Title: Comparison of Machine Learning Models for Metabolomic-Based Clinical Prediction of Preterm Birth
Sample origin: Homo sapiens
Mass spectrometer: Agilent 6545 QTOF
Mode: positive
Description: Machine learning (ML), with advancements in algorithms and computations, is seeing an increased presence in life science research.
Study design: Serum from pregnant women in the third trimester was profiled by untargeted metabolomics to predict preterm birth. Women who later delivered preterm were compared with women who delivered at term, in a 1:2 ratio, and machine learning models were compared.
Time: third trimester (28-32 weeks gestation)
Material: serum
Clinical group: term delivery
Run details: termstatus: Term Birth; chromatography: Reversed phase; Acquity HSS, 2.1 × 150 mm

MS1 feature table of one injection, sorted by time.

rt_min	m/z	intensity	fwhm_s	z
3.36	112.028	3.7e2	7	-
3.36	122.096	3.0e2	3	-
3.36	367.149	4.7e2	6	-
3.36	145.086	3.8e2	3	-
3.37	215.052	1.1e3	3	-
3.37	171.099	7.1e2	3	-
3.37	163.034	6.0e2	3	-
3.37	302.195	3.9e2	3	-
3.37	521.334	2.9e2	1	-
3.37	215.089	5.9e2	3	-
3.37	173.029	3.1e2	3	-
3.38	184.097	5.7e2	2	-
3.38	130.007	3.2e2	15	-
3.39	120.081	5.4e2	4	-
3.39	225.122	4.9e2	3	-
3.39	321.141	4.5e2	2	-
3.39	299.159	3.2e2	1	-
3.40	178.083	1.5e3	5	-
3.40	239.148	1.2e3	3	-
3.40	202.086	3.0e2	2	-
3.40	194.118	2.9e2	2	-
3.40	323.100	6.0e2	3	-
3.41	293.146	1.1e3	5	-
3.41	139.052	9.8e2	3	-
3.42	169.084	8.1e2	4	-
3.42	107.542	4.3e2	4	-
3.42	87.028	4.1e2	3	-
3.42	223.144	3.2e2	3	-
3.43	219.053	9.1e2	4	-
3.43	73.065	4.2e2	2	-
3.43	166.084	1.2e3	4	-
3.43	173.019	7.7e2	3	-
3.43	181.073	5.9e2	3	-
3.43	569.291	3.7e2	2	-
3.43	88.952	3.0e2	5	-
3.43	151.036	2.4e2	2	-
3.44	111.044	8.5e2	3	-
3.44	117.102	6.6e2	3	-
3.44	167.002	6.3e2	2	-
3.45	180.063	3.5e2	3	-
3.45	200.128	7.0e2	3	-
3.45	258.169	5.5e2	3	-
3.45	306.038	5.3e2	3	-
3.45	328.021	3.0e2	2	-
3.46	372.187	1.2e3	5	-
3.46	249.061	8.4e2	4	-
3.46	143.072	7.1e2	4	-
3.46	295.157	5.6e2	4	-
3.46	297.091	5.2e2	4	-
3.46	390.199	4.8e2	3	-
3.46	122.025	4.3e2	2	-
3.46	379.183	4.2e2	2	-
3.46	171.063	3.9e2	3	-
3.46	409.187	3.8e2	1	-
3.47	289.049	6.5e2	4	-
3.47	394.232	5.0e2	12	-
3.47	142.065	4.3e2	2	-
3.47	270.095	4.2e2	2	-
3.47	160.076	4.1e2	3	-
3.47	209.078	1.4e3	4	-
3.47	229.104	1.2e3	4	-
3.47	130.065	8.6e2	4	-
3.47	215.089	4.5e2	5	-
3.48	301.125	1.3e3	4	-
3.49	237.109	3.3e2	2	-
3.49	173.030	2.6e2	5	-
3.49	256.115	3.1e2	4	-
3.50	136.073	1.5e3	3	-
3.50	200.091	6.5e2	6	-
3.50	172.052	5.5e2	3	-
3.50	321.150	5.2e2	8	-
3.51	185.114	8.8e2	4	-
3.51	269.099	5.6e2	6	-
3.51	321.096	2.4e2	2	-
3.52	193.083	1.2e3	5	-
3.52	240.122	3.2e2	3	-
3.52	88.952	3.0e2	4	-
3.52	194.935	2.5e2	5	-
3.52	197.128	4.1e2	3	-
3.53	236.128	7.1e2	4	-
3.53	237.160	3.9e2	3	-
3.53	295.115	3.4e2	2	-
3.53	213.072	3.3e2	3	-
3.53	233.063	7.9e2	3	-
3.53	289.088	5.9e2	3	-
3.53	258.188	5.4e2	4	-
3.53	445.241	3.7e2	3	-
3.54	397.305	1.2e3	3	-
3.54	102.091	5.4e2	3	-
3.54	258.170	4.9e2	3	-
3.54	189.123	3.6e2	2	-
3.54	164.920	3.3e2	3	-
3.54	177.050	3.1e2	4	-
3.55	231.170	7.7e2	3	-
3.55	167.068	5.6e2	5	-
3.55	325.125	3.7e2	2	-
3.56	418.228	3.3e2	3	-
3.56	506.245	3.1e2	2	-
3.57	96.521	1.0e3	3	-
3.57	210.044	7.8e2	4	-
